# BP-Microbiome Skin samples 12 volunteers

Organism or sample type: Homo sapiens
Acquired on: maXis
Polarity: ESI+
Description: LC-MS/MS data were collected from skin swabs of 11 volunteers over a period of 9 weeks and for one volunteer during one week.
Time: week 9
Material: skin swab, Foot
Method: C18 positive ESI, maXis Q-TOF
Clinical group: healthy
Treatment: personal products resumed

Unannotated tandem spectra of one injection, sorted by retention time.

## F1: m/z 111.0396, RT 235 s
86.9211/80.2 | 88.0236/88.9 | 90.0155/100.0 | 97.0274/21.0 | 97.9893/87.6 | 100.0326/64.2 | 106.0311/86.4

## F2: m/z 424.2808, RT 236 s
124.0801/36.6 | 146.0948/39.4 | 214.1184/41.7 | 231.1219/56.0 | 367.2516/37.1 | 378.2832/37.7 | 388.2043/56.0 | 390.2094/37.1 | 395.1216/41.1 | 424.2771/100.0

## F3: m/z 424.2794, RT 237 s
125.0608/47.9 | 183.0553/58.9 | 245.1324/47.3 | 288.1619/47.3 | 328.1098/43.8 | 378.2852/100.0 | 395.2441/45.2 | 405.1821/44.5 | 408.3373/49.3 | 424.2806/78.8

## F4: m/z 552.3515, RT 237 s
102.0654/64.1 | 133.0819/70.9 | 144.0786/71.8 | 155.1080/61.5 | 261.1550/60.7 | 263.1361/64.9 | 309.1912/52.1 | 521.2676/54.7 | 527.4949/100.0 | 533.3138/74.4

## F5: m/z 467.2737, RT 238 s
139.1113/42.7 | 159.0519/48.2 | 193.1228/53.1 | 213.1173/46.9 | 293.1337/48.2 | 405.2302/44.1 | 416.6544/61.5 | 425.1373/46.1 | 431.2389/51.8 | 467.2739/100.0

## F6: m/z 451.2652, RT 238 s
149.0967/26.1 | 289.2293/26.5 | 310.2091/26.5 | 397.2188/30.8 | 415.1949/30.8 | 423.8225/25.6 | 432.1958/26.1 | 434.2812/26.5 | 449.2509/36.7 | 451.2683/100.0

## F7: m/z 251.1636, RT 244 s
101.0592/98.6 | 133.0612/84.9 | 177.0854/58.9 | 188.0730/57.5 | 200.1274/64.4 | 203.0742/68.5 | 212.1131/74.0 | 213.0434/74.0 | 233.1670/100.0 | 235.1138/83.6

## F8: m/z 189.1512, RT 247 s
117.0587/40.4 | 125.0979/100.0 | 143.1074/84.2 | 144.1075/42.5 | 152.0188/38.4 | 170.1238/33.6 | 175.0648/31.5 | 189.1487/37.0

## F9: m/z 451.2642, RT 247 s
111.0824/46.3 | 115.0797/51.5 | 139.0526/50.7 | 151.0766/47.8 | 189.0912/84.3 | 292.2356/58.9 | 311.2251/61.2 | 361.2003/47.8 | 449.2572/63.4 | 451.2665/100.0

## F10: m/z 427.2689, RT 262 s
159.1220/53.0 | 227.0956/55.7 | 237.1114/53.9 | 321.1790/55.7 | 330.9966/53.9 | 380.2794/64.4 | 393.1441/56.5 | 409.2213/86.1 | 425.2136/59.1 | 425.2445/100.0

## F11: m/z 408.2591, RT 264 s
107.0837/85.3 | 139.0831/80.0 | 161.1320/78.7 | 216.2178/80.0 | 329.1693/82.7 | 355.2557/73.3 | 373.2262/84.0 | 373.2569/100.0 | 391.2464/84.0 | 406.1909/85.3

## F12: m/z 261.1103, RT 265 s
109.1051/22.4 | 167.1037/24.3 | 199.1348/49.1 | 200.1359/27.1 | 207.0567/27.6 | 207.1368/25.2 | 221.0679/23.4 | 223.1269/20.1 | 227.1746/16.8 | 261.1130/100.0

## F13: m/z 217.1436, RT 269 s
79.0564/61.5 | 87.0379/64.7 | 97.0999/45.1 | 126.0967/25.4 | 135.1008/41.0 | 153.0932/100.0 | 199.1318/30.3 | 200.0757/25.4 | 217.1405/87.7

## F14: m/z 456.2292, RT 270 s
119.0882/84.0 | 165.0569/74.7 | 181.0866/84.0 | 201.1159/100.0 | 336.1416/82.7 | 349.2380/80.0 | 401.2304/84.0 | 437.1734/84.0 | 441.2537/81.3 | 446.2268/77.3

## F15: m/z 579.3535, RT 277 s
159.1172/53.2 | 165.0977/59.5 | 219.0745/46.0 | 316.1545/45.2 | 420.2615/46.8 | 478.2770/50.0 | 534.1453/50.8 | 577.2747/50.8 | 577.3361/100.0 | 579.3588/64.3

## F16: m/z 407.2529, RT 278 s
112.0526/14.7 | 121.1000/22.8 | 135.0915/15.1 | 149.0579/13.5 | 190.0850/18.1 | 314.0443/15.8 | 333.2467/13.8 | 397.2346/15.8 | 405.2246/28.7 | 407.2513/100.0

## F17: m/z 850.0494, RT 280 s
161.0993/44.6 | 225.1090/41.7 | 250.1707/63.3 | 261.0973/41.0 | 402.9804/40.3 | 434.2771/41.7 | 525.3150/45.3 | 642.2375/41.7 | 756.4453/40.3 | 808.0126/100.0

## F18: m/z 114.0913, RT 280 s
87.4353/11.0 | 114.0914/100.0

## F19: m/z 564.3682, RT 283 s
93.0605/94.8 | 125.0653/100.0 | 140.0743/80.5 | 227.1178/80.5 | 285.1497/84.4 | 311.1237/80.5 | 345.7362/84.4 | 365.1785/87.0 | 538.8880/90.9 | 561.3416/81.8

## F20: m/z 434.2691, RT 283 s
109.1029/88.5 | 147.1202/92.3 | 190.1207/78.2 | 210.1289/80.8 | 269.1699/79.5 | 309.1492/77.0 | 338.0651/80.8 | 361.9718/100.0 | 398.2192/85.9 | 399.2420/84.6

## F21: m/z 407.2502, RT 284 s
95.0827/47.3 | 162.9946/61.6 | 175.1202/47.3 | 265.1473/51.8 | 307.1148/51.8 | 365.7105/48.2 | 376.9301/50.9 | 387.1487/67.9 | 391.2469/47.3 | 405.2199/100.0

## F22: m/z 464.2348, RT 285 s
140.0697/55.9 | 165.1311/59.3 | 171.1186/53.4 | 241.1481/61.9 | 245.1460/78.0 | 367.2064/50.8 | 391.6603/50.8 | 429.2052/58.5 | 429.2491/100.0 | 464.2306/91.5

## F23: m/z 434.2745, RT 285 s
97.1039/74.4 | 150.0694/76.8 | 227.1328/75.6 | 229.1438/100.0 | 271.1895/89.0 | 308.1122/96.3 | 319.1876/75.6 | 335.1768/84.1 | 399.2368/93.9 | 400.2418/100.0

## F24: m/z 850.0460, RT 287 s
154.0973/48.0 | 177.0224/49.6 | 227.1211/51.2 | 237.1365/51.2 | 241.2439/46.4 | 313.1013/56.0 | 693.9293/51.2 | 786.1919/71.2 | 808.0131/100.0 | 850.0505/65.6

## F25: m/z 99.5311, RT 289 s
79.0158/38.7 | 88.0199/38.7 | 97.5235/43.0 | 99.5283/100.0

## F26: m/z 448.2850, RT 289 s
96.9061/49.5 | 123.1152/53.2 | 175.7917/60.5 | 179.1098/50.4 | 209.1216/50.4 | 227.1238/53.2 | 243.1602/51.4 | 250.2871/51.4 | 283.1593/59.6 | 429.0485/100.0

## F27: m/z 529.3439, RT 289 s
155.1180/57.2 | 173.1502/50.7 | 199.0969/42.7 | 225.1665/43.5 | 259.1417/58.7 | 304.1643/42.0 | 342.0058/43.5 | 431.9398/50.0 | 493.3174/42.0 | 529.3496/100.0

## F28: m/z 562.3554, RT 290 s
95.0908/92.2 | 109.1031/89.1 | 143.1044/93.8 | 167.0704/95.3 | 223.0587/90.6 | 225.1508/89.1 | 259.1064/86.0 | 361.2121/92.2 | 371.1483/100.0 | 541.3922/90.6

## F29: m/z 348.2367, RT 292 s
97.1176/42.8 | 107.0859/63.1 | 125.0965/40.1 | 189.1125/100.0 | 190.1143/31.5 | 213.1046/30.0 | 221.0444/31.0 | 313.2019/50.2 | 313.2487/30.5 | 314.2025/57.2

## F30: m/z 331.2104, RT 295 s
83.0852/35.0 | 105.0324/33.9 | 122.1018/41.8 | 144.1073/36.7 | 145.1041/37.3 | 149.0616/100.0 | 189.1111/39.6 | 313.1782/32.8 | 314.2133/37.3 | 316.1826/36.7

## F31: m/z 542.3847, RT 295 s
136.0869/69.7 | 183.1280/51.3 | 185.0998/55.5 | 191.1444/58.0 | 225.1823/61.3 | 234.1212/49.6 | 381.8564/59.7 | 507.5106/77.3 | 525.3878/100.0 | 526.3616/67.2

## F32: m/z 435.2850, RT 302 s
133.1050/26.2 | 135.1263/32.3 | 139.0475/59.8 | 228.1346/24.9 | 283.0623/33.6 | 317.0672/28.8 | 381.2342/28.4 | 401.1032/27.1 | 419.3020/25.3 | 435.2790/100.0

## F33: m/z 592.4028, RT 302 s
157.0701/41.7 | 223.1389/44.0 | 227.1297/98.2 | 251.1212/42.3 | 387.1567/42.8 | 387.2047/51.8 | 391.0348/39.9 | 399.2345/100.0 | 439.2654/61.9 | 557.2957/40.5

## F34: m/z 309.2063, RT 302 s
109.0678/80.0 | 117.0911/84.7 | 125.0987/65.9 | 159.1197/78.8 | 162.9516/100.0 | 163.1115/71.7 | 209.1191/82.4 | 264.0706/74.1 | 275.2011/76.5 | 293.1968/73.0

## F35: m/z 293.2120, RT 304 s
113.0565/65.5 | 137.1348/65.5 | 147.1227/71.2 | 179.1125/95.4 | 190.1317/66.7 | 193.2003/100.0 | 212.2117/67.8 | 221.1945/74.7 | 275.2160/68.9 | 277.2164/78.2

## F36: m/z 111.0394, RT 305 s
74.9761/90.5 | 79.0175/100.0 | 97.0286/82.5 | 99.0113/82.5 | 102.0308/81.0 | 109.0366/30.2

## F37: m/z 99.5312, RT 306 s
97.0236/52.3 | 99.5303/100.0

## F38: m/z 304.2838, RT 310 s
107.0653/19.2 | 109.1002/19.5 | 113.0600/19.5 | 114.0606/17.2 | 185.1241/19.8 | 193.1576/19.5 | 268.2720/18.3 | 286.2013/18.9 | 286.2827/18.3 | 304.2878/100.0

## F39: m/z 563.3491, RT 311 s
170.1006/50.8 | 207.1025/47.7 | 208.1395/56.2 | 217.1485/86.9 | 221.1359/63.1 | 273.1865/48.5 | 443.1498/52.3 | 452.2223/48.5 | 545.3539/58.4 | 563.3450/100.0

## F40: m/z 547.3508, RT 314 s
97.0275/50.8 | 213.1046/46.8 | 366.2393/46.8 | 371.2131/54.1 | 477.2214/45.2 | 527.0070/46.8 | 529.3507/46.8 | 544.4077/46.8 | 545.1732/51.6 | 547.3560/100.0

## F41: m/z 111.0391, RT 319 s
87.0055/94.0 | 88.0218/62.7 | 89.9854/9.0 | 95.0482/67.2 | 97.0256/100.0 | 99.0114/44.8

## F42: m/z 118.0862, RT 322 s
118.0330/18.2 | 118.0860/100.0

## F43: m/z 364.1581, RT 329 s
90.9743/78.1 | 90.9932/75.0 | 107.0838/100.0 | 177.1649/95.3 | 226.9469/84.3 | 249.1421/75.0 | 249.1874/78.1 | 250.9321/100.0 | 265.0663/89.0 | 327.2102/90.6

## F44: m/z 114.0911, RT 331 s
96.0820/22.1 | 114.0902/100.0

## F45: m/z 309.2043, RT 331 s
115.0606/70.2 | 179.1150/97.0 | 210.1290/73.2 | 230.9837/94.0 | 245.1901/88.1 | 276.1747/100.0 | 291.1936/70.2 | 293.2199/88.1 | 298.1685/82.1 | 307.1531/74.6

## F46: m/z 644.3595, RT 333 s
149.0607/100.0 | 150.0613/15.5 | 163.1142/7.1 | 189.1270/7.5 | 227.1337/7.6 | 238.8965/7.4 | 315.1217/34.4 | 332.1507/29.0 | 337.1107/8.9 | 462.3309/7.1

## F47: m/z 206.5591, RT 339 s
105.0365/100.0 | 148.0499/94.8 | 161.9658/57.1 | 195.0476/14.3 | 199.0154/63.6 | 204.0584/83.1

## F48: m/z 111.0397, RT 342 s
77.9941/68.2 | 79.0157/65.9 | 87.0036/92.9 | 88.0233/100.0 | 91.0274/61.2 | 97.0286/97.7 | 99.0135/80.0 | 100.0088/72.9 | 100.0307/71.8 | 101.0573/48.2

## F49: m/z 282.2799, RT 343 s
94.0719/41.2 | 107.0509/39.7 | 135.0800/41.2 | 153.1681/39.7 | 175.0623/47.1 | 240.9071/38.2 | 247.1269/49.3 | 249.1875/57.4 | 265.1570/41.2 | 282.2840/100.0

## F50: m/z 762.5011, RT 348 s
127.1167/55.6 | 135.0754/53.9 | 209.1675/58.1 | 227.1299/100.0 | 241.1911/56.4 | 365.2887/83.7 | 397.2743/56.4 | 419.8948/71.8 | 447.2563/54.7 | 613.1191/51.3

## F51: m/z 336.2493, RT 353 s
192.1021/64.1 | 201.0708/67.2 | 207.2113/96.9 | 233.1308/100.0 | 251.1180/59.4 | 261.0781/70.3 | 261.2097/73.4 | 287.0731/81.2 | 289.2158/78.1 | 319.1838/60.9

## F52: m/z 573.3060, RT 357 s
79.0564/35.8 | 94.0758/38.0 | 119.0914/38.0 | 155.0088/39.0 | 212.1595/38.0 | 225.1507/41.2 | 227.1317/46.5 | 313.2734/100.0 | 314.2787/37.4 | 450.1870/40.6

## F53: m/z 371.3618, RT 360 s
99.0825/49.2 | 193.0923/65.0 | 195.1391/51.7 | 205.1247/50.0 | 213.1276/53.3 | 228.1283/52.5 | 282.2799/100.0 | 291.2147/61.7 | 369.2620/50.8 | 371.3636/66.7

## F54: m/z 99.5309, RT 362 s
88.0255/84.7 | 90.5236/53.1 | 99.5322/100.0

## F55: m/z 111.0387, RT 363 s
88.0218/56.5 | 96.0138/100.0 | 99.0094/39.4

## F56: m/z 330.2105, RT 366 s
149.0614/100.0 | 155.1105/47.5 | 157.0974/37.5 | 189.1187/25.0 | 194.9449/25.8 | 226.2527/30.0 | 256.2122/36.7 | 279.1559/50.0 | 291.1358/19.2 | 297.2540/74.2

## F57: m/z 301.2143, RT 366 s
95.0846/44.4 | 131.0852/100.0 | 139.1136/47.4 | 147.1154/45.9 | 158.1107/48.9 | 163.0759/47.4 | 185.1918/48.1 | 239.1793/47.4 | 283.1826/47.4 | 285.2403/44.4

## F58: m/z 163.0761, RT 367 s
84.9621/28.3 | 103.0514/27.9 | 105.0335/100.0 | 105.0630/6.2 | 125.9851/34.9 | 140.0343/27.9 | 143.9951/6.2 | 163.0733/93.0

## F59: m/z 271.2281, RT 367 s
109.0989/29.7 | 111.1118/33.9 | 155.1080/36.4 | 169.0418/33.3 | 171.1418/38.2 | 218.1956/29.7 | 227.1267/34.5 | 233.0700/29.7 | 235.1993/41.8 | 271.2308/100.0

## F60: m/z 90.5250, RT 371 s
88.0218/100.0 | 88.0740/18.0 | 90.5217/30.4

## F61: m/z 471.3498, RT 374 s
121.0934/39.5 | 127.1144/40.1 | 135.1139/39.5 | 140.0672/42.8 | 161.0285/48.0 | 161.0689/42.8 | 178.1638/47.4 | 299.1509/40.1 | 305.2120/39.5 | 471.3453/100.0

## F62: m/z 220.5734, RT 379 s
105.0329/100.0 | 106.0331/28.6 | 160.9961/44.9 | 173.0769/10.9 | 178.9991/39.5 | 195.0309/40.1 | 197.0116/49.0 | 203.1734/24.5 | 209.0681/84.4 | 215.0241/15.0

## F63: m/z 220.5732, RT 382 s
105.0363/100.0 | 163.0759/77.0 | 179.0008/40.5 | 180.0049/34.1 | 198.0157/34.1 | 200.0630/43.7 | 209.0600/45.2 | 215.0248/68.3 | 218.0783/66.7 | 219.0510/37.3

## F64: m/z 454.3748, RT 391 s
100.1241/59.1 | 133.0878/90.4 | 137.1370/61.7 | 199.0013/54.8 | 259.2406/53.9 | 269.2056/54.8 | 293.1675/65.2 | 437.3455/89.6 | 439.3580/57.4 | 454.3681/100.0

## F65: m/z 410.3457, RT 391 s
133.0865/58.3 | 134.0836/52.2 | 185.1348/57.4 | 245.1837/53.9 | 281.2455/52.2 | 315.0771/52.2 | 343.2167/84.3 | 393.3191/100.0 | 394.3307/92.2 | 410.3500/48.7

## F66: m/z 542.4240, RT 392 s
125.0963/71.1 | 136.1239/68.3 | 143.1067/74.1 | 160.1141/100.0 | 238.1626/67.3 | 345.2039/66.4 | 348.1947/65.4 | 377.2386/73.1 | 526.4133/89.4 | 540.3884/79.8

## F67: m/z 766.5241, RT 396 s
89.0599/37.8 | 114.0924/39.7 | 134.0883/40.4 | 165.0951/39.1 | 309.1820/49.4 | 455.1862/38.5 | 638.2635/39.1 | 727.4288/42.9 | 764.4844/54.5 | 766.5289/100.0

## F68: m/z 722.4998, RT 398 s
165.0876/27.0 | 184.0698/41.5 | 193.0788/24.5 | 199.1110/30.7 | 341.1975/27.8 | 352.1158/27.4 | 369.2433/28.6 | 673.9656/25.3 | 719.4307/29.9 | 722.5026/100.0

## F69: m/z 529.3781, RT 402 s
89.0610/73.2 | 90.0627/68.8 | 117.0925/75.0 | 124.0846/83.1 | 133.0853/100.0 | 176.1187/65.2 | 283.2161/65.2 | 291.0816/67.0 | 526.4240/66.1 | 527.3295/88.4

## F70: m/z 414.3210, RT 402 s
115.0799/29.3 | 177.1120/24.0 | 185.1296/27.6 | 271.1609/100.0 | 272.1562/26.2 | 334.1546/33.8 | 378.2551/30.7 | 397.2929/71.5 | 399.3016/25.3 | 410.0917/33.8

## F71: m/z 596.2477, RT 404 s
90.0627/23.0 | 142.0955/27.3 | 149.0600/53.9 | 163.0752/100.0 | 164.0822/21.8 | 245.1124/21.1 | 326.9588/21.8 | 341.0966/34.4 | 399.1428/27.3 | 596.2458/24.0

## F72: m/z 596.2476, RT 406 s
91.0540/28.9 | 123.1188/29.3 | 125.0965/27.1 | 149.0593/66.1 | 161.1372/34.9 | 163.0765/100.0 | 221.1148/38.5 | 301.2142/31.6 | 342.1033/44.9 | 394.2293/33.5

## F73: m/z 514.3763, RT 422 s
89.0609/78.3 | 133.0857/61.6 | 161.1171/40.4 | 321.2545/41.4 | 341.3051/71.2 | 414.7662/65.2 | 505.8606/100.0 | 506.3534/87.4 | 508.3373/51.0 | 514.3807/44.4

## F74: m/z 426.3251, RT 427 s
89.0587/88.2 | 133.0845/100.0 | 206.1455/41.4 | 221.1337/40.9 | 318.6930/60.2 | 327.2070/47.9 | 340.3059/39.8 | 347.3165/51.6 | 418.3018/76.9 | 420.2845/45.7

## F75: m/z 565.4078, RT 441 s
117.0912/49.2 | 133.0916/48.4 | 177.1070/85.9 | 201.7877/66.4 | 221.1304/52.3 | 241.2377/60.2 | 265.1639/46.9 | 284.2310/56.2 | 350.2869/53.9 | 556.8986/100.0

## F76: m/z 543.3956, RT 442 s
133.0855/100.0 | 183.0637/54.4 | 221.1431/68.8 | 371.7919/56.0 | 457.3504/54.4 | 515.3623/52.8 | 534.8868/57.6 | 540.4448/60.8 | 541.4075/85.6 | 543.3883/91.2

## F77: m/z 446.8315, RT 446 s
89.0608/77.3 | 124.1179/70.4 | 133.0855/69.3 | 175.0915/72.7 | 177.1122/73.8 | 244.1549/75.0 | 281.2360/69.3 | 340.2106/100.0 | 393.2868/72.7 | 444.7294/71.6

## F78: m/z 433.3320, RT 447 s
83.0491/36.2 | 89.0600/40.0 | 89.0732/36.2 | 124.0781/32.9 | 127.1527/34.3 | 318.1965/100.0 | 326.7146/36.2 | 327.7107/39.5 | 393.2119/32.4 | 425.3282/50.5

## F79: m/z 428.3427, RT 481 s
97.0257/15.4 | 119.0851/17.9 | 149.1358/15.2 | 184.8973/19.6 | 193.1646/15.4 | 213.1629/15.7 | 257.3052/15.4 | 299.2650/16.5 | 369.2781/18.2 | 428.3435/100.0

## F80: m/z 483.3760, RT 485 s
95.0889/20.1 | 120.0915/18.6 | 132.0658/18.9 | 227.1208/18.6 | 376.1241/18.0 | 467.3672/18.0 | 476.1841/22.8 | 480.3903/18.3 | 481.3612/45.5 | 483.3768/100.0

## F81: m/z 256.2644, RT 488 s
99.9831/2.4 | 256.2656/100.0

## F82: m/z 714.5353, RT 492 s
99.1143/36.2 | 131.0898/39.3 | 133.0861/66.9 | 199.0858/44.8 | 312.3031/38.6 | 356.2386/39.3 | 618.4409/38.0 | 672.2225/38.0 | 712.5392/43.6 | 714.5350/100.0

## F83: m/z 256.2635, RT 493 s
139.1090/13.5 | 143.0878/13.1 | 175.9684/17.7 | 205.1192/19.9 | 210.1549/29.4 | 253.1699/2.1 | 256.2660/100.0

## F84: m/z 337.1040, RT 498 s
99.1203/29.1 | 125.0277/32.9 | 133.0844/26.6 | 135.0039/25.3 | 200.9639/10.1 | 319.2730/34.2 | 327.1640/35.4 | 335.2569/25.3 | 337.1060/100.0

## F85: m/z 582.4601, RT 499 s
89.0545/29.2 | 101.0634/41.6 | 107.0716/30.2 | 107.0902/40.6 | 174.1249/33.7 | 177.1229/32.2 | 199.2010/29.7 | 264.8889/33.2 | 545.9167/31.7 | 582.4599/100.0

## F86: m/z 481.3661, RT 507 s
99.1203/47.7 | 155.1453/41.7 | 159.1173/41.7 | 161.0641/44.7 | 161.1019/46.2 | 207.1028/79.5 | 395.3039/42.4 | 445.3710/56.8 | 461.3958/51.5 | 481.3623/100.0

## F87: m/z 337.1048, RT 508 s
85.0978/47.0 | 170.1940/4.0 | 172.8078/4.0 | 255.0618/34.2 | 279.1528/20.8 | 306.3282/30.2 | 319.2872/34.2 | 321.3149/32.9 | 335.1803/30.2 | 337.1060/100.0

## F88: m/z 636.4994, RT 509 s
163.1141/42.0 | 191.0786/53.3 | 215.1263/49.3 | 232.2424/42.0 | 305.2436/44.7 | 329.2450/100.0 | 366.7760/46.7 | 419.2843/41.3 | 633.4167/46.7 | 636.5078/60.0

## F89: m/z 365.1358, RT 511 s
82.9459/30.1 | 128.1455/33.2 | 151.0925/62.7 | 226.9563/29.0 | 227.1749/29.0 | 267.1519/32.6 | 323.2636/30.6 | 343.2351/40.9 | 351.2362/29.0 | 365.1360/100.0

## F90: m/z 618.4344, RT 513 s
89.0649/55.2 | 133.0822/100.0 | 165.0878/68.8 | 207.1400/60.4 | 229.1237/56.2 | 241.2193/60.4 | 283.2644/58.3 | 294.6950/60.4 | 365.2284/64.6 | 616.4521/82.3

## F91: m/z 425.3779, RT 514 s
95.0871/56.4 | 110.1043/54.5 | 133.1028/73.6 | 177.1660/65.4 | 245.2652/53.6 | 265.0701/60.0 | 335.2679/54.5 | 355.2565/71.8 | 409.3318/56.4 | 425.3827/100.0

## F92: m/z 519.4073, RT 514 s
117.0941/45.2 | 173.1548/100.0 | 175.1351/42.4 | 187.1549/37.8 | 233.1749/40.7 | 335.9124/44.1 | 384.8527/35.6 | 387.2666/37.3 | 482.3903/38.4 | 510.8881/45.8

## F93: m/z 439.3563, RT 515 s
89.0582/21.2 | 135.1171/18.9 | 140.0721/18.9 | 163.0202/22.4 | 175.9923/20.5 | 265.1995/18.3 | 348.1916/16.7 | 392.3059/20.8 | 437.2696/20.2 | 439.3562/100.0

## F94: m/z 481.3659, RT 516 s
105.0692/85.2 | 111.1203/78.4 | 144.1145/100.0 | 157.1199/93.3 | 163.1521/91.9 | 193.8972/86.5 | 211.1810/81.1 | 221.2070/87.8 | 408.3778/79.7 | 481.3706/97.3

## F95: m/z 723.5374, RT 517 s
117.0988/43.8 | 118.0935/49.0 | 157.1274/52.3 | 175.1302/50.3 | 233.1848/100.0 | 262.2003/88.9 | 298.7318/46.4 | 409.3170/45.8 | 491.3776/60.8 | 720.6215/45.1

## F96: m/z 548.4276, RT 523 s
115.1104/100.0 | 116.1152/40.7 | 173.1518/58.2 | 231.1974/38.4 | 298.7404/49.7 | 319.2481/40.1 | 331.2505/38.4 | 356.7830/40.7 | 413.2734/50.3 | 540.4171/49.7

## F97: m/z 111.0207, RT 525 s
97.0080/87.1 | 100.0089/90.3 | 109.0181/100.0 | 111.0240/96.8

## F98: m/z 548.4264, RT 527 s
81.0289/43.1 | 115.1126/100.0 | 147.1204/32.7 | 173.1516/91.6 | 174.1570/80.2 | 214.1527/34.2 | 360.8688/37.1 | 384.0694/33.7 | 527.9906/34.2 | 539.9507/34.2

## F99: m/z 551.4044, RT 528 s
117.9597/63.3 | 173.1540/100.0 | 174.1575/64.3 | 249.2130/63.3 | 284.8145/67.3 | 309.2231/71.4 | 344.9499/63.3 | 543.4068/67.3 | 544.4360/77.5 | 549.4609/70.4

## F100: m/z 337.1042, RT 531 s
151.0965/20.8 | 189.1272/20.3 | 222.9403/26.0 | 239.1704/21.6 | 252.8824/29.9 | 310.9067/15.6 | 314.9437/14.7 | 319.9483/26.0 | 321.3080/25.5 | 337.1074/100.0

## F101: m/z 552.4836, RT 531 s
133.0843/79.2 | 135.0927/46.3 | 137.1071/48.3 | 156.0008/49.0 | 264.8889/48.3 | 532.4108/52.3 | 534.4822/46.3 | 535.4596/81.9 | 536.4578/61.1 | 552.4886/100.0

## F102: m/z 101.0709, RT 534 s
91.5042/26.7 | 101.0713/100.0

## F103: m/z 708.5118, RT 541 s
327.0847/33.8 | 383.1398/58.8 | 439.2003/54.0 | 495.2665/35.1 | 495.3014/35.5 | 551.3286/36.0 | 607.3842/44.7 | 663.4643/100.0 | 664.4418/34.6 | 708.5074/50.4

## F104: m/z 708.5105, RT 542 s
186.1266/44.1 | 269.2465/46.9 | 495.2654/100.0 | 496.2718/43.2 | 551.3271/85.9 | 552.3326/60.1 | 607.3859/71.3 | 663.4527/93.4 | 664.4624/48.8 | 708.5076/98.6

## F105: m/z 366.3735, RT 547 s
101.0595/36.7 | 184.8840/36.2 | 245.1440/27.0 | 252.8758/27.6 | 284.2959/100.0 | 285.2880/38.4 | 296.8560/26.5 | 322.7996/24.9 | 325.3188/24.3 | 351.2329/24.3

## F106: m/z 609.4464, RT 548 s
115.1119/62.0 | 117.0926/54.6 | 173.1531/100.0 | 214.1531/35.5 | 243.1811/33.8 | 301.7255/33.0 | 336.9299/25.1 | 337.2693/32.4 | 606.9728/60.3 | 609.4396/30.4

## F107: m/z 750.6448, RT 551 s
177.1097/19.1 | 255.2325/55.5 | 256.2357/17.2 | 269.2497/38.1 | 283.2628/100.0 | 284.2647/37.1 | 297.2790/17.4 | 404.9590/12.7 | 564.3846/13.1 | 750.6469/64.9

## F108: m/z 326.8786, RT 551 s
90.9779/89.8 | 136.0733/50.0 | 158.9649/100.0 | 171.9780/53.4 | 180.9371/44.9 | 190.8975/46.6 | 256.9005/55.9 | 261.8918/50.8 | 309.2232/49.1 | 311.2891/55.1

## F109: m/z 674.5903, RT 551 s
99.0847/31.5 | 137.1351/32.0 | 195.1396/31.5 | 205.0398/43.8 | 217.0465/32.0 | 219.1808/45.3 | 281.2464/100.0 | 360.1556/30.5 | 386.3169/30.5 | 674.5978/91.1

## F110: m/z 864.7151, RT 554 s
133.0845/58.0 | 164.9269/43.8 | 173.1138/100.0 | 175.1370/45.6 | 267.2397/37.9 | 270.2444/39.1 | 281.2449/90.5 | 309.2840/91.1 | 536.7174/42.6 | 864.7141/81.6

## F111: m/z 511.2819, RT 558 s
111.0492/30.5 | 133.0868/22.7 | 142.9391/100.0 | 219.1395/21.6 | 226.9563/24.8 | 262.2554/24.1 | 280.2635/22.0 | 283.1846/21.6 | 381.3257/33.3 | 511.2840/36.2

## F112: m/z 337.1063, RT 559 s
90.9745/56.3 | 190.9084/43.6 | 199.0775/59.1 | 208.9120/39.1 | 215.0653/42.7 | 280.1205/41.8 | 281.1495/56.3 | 310.9278/45.5 | 335.2316/61.8 | 337.1108/100.0

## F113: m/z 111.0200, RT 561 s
106.0170/72.3 | 108.0159/100.0 | 109.0119/77.1 | 111.0199/66.3

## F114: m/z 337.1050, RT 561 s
109.9646/2.7 | 184.8928/30.7 | 209.0903/14.2 | 270.9803/17.8 | 278.1014/6.2 | 309.1044/21.3 | 319.2839/17.3 | 320.2935/8.0 | 321.1657/16.4 | 337.1039/100.0

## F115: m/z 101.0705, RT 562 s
100.1083/51.8 | 101.0689/100.0

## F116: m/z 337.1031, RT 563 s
110.0708/60.0 | 132.9926/62.7 | 135.0015/66.4 | 162.9110/50.0 | 208.9147/37.3 | 233.2250/43.6 | 278.1474/39.1 | 293.8729/31.8 | 319.2862/58.2 | 337.1072/100.0

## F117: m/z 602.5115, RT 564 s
89.0731/14.9 | 141.0903/11.5 | 218.1517/12.1 | 252.8759/12.3 | 345.1970/14.0 | 366.1785/14.2 | 412.3647/11.9 | 568.2583/13.4 | 599.4291/12.5 | 602.5119/100.0

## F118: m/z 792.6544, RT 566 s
121.1025/32.5 | 155.1060/33.6 | 177.1204/33.2 | 281.1631/28.0 | 281.2502/75.4 | 282.2427/28.4 | 283.2658/100.0 | 309.2784/49.6 | 790.6747/30.6 | 792.6592/92.5
